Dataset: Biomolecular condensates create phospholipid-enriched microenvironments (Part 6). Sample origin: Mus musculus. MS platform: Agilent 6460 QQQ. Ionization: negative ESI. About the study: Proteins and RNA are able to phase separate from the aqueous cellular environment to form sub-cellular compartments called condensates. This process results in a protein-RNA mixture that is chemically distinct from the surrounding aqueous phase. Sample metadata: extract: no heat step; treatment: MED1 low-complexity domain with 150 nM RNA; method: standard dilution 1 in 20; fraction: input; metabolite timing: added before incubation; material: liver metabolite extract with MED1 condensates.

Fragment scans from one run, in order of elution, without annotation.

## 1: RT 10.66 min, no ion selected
strong (>30%): 255.200

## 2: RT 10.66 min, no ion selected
strong (>30%): 255.200

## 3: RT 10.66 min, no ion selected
strong (>30%): 255.200

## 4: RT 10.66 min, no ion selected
strong (>30%): 255.200

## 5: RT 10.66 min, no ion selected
strong (>30%): 255.200

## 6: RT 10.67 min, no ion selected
strong (>30%): 255.200

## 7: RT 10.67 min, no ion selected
strong (>30%): 255.200

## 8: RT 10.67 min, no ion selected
strong (>30%): 255.200

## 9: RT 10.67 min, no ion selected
strong (>30%): 255.200

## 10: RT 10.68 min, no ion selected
strong (>30%): 255.200

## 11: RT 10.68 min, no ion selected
strong (>30%): 255.200

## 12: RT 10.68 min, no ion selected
strong (>30%): 255.200

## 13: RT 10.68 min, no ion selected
strong (>30%): 255.200

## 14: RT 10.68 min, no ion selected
strong (>30%): 255.200

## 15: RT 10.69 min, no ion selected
strong (>30%): 255.200

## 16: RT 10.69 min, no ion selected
strong (>30%): 255.200

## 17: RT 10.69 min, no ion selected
strong (>30%): 255.200

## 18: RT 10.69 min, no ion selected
strong (>30%): 255.200

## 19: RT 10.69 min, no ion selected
strong (>30%): 255.200

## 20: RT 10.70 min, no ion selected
strong (>30%): 255.200

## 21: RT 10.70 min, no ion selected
strong (>30%): 255.200

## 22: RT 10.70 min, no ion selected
strong (>30%): 255.200

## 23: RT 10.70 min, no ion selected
strong (>30%): 255.200

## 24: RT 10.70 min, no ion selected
strong (>30%): 255.200

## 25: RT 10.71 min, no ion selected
strong (>30%): 255.200

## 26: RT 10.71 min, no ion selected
strong (>30%): 255.200

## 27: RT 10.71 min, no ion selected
strong (>30%): 255.200

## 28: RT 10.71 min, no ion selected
strong (>30%): 255.200

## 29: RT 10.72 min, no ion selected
strong (>30%): 255.200

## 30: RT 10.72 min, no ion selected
strong (>30%): 255.200

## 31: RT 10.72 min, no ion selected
strong (>30%): 255.200

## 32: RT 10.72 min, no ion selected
strong (>30%): 255.200

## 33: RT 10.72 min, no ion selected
strong (>30%): 255.200

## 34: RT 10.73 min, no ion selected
strong (>30%): 255.200

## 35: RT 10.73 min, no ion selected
strong (>30%): 255.200

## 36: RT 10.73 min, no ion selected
strong (>30%): 255.200

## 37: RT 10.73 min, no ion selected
strong (>30%): 255.200

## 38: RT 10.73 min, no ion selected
strong (>30%): 255.200

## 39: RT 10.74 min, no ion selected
strong (>30%): 255.200

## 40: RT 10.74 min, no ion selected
strong (>30%): 255.200

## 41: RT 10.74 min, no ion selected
strong (>30%): 255.200

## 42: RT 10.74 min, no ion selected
strong (>30%): 255.200

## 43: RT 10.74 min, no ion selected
strong (>30%): 255.200

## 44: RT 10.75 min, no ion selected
strong (>30%): 255.200

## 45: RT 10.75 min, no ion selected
strong (>30%): 255.200

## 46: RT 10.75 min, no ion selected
strong (>30%): 255.200

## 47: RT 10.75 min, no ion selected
strong (>30%): 255.200

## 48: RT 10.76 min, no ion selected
strong (>30%): 255.200

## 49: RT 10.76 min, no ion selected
strong (>30%): 255.200

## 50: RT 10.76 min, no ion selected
strong (>30%): 255.200

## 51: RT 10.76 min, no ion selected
strong (>30%): 255.200
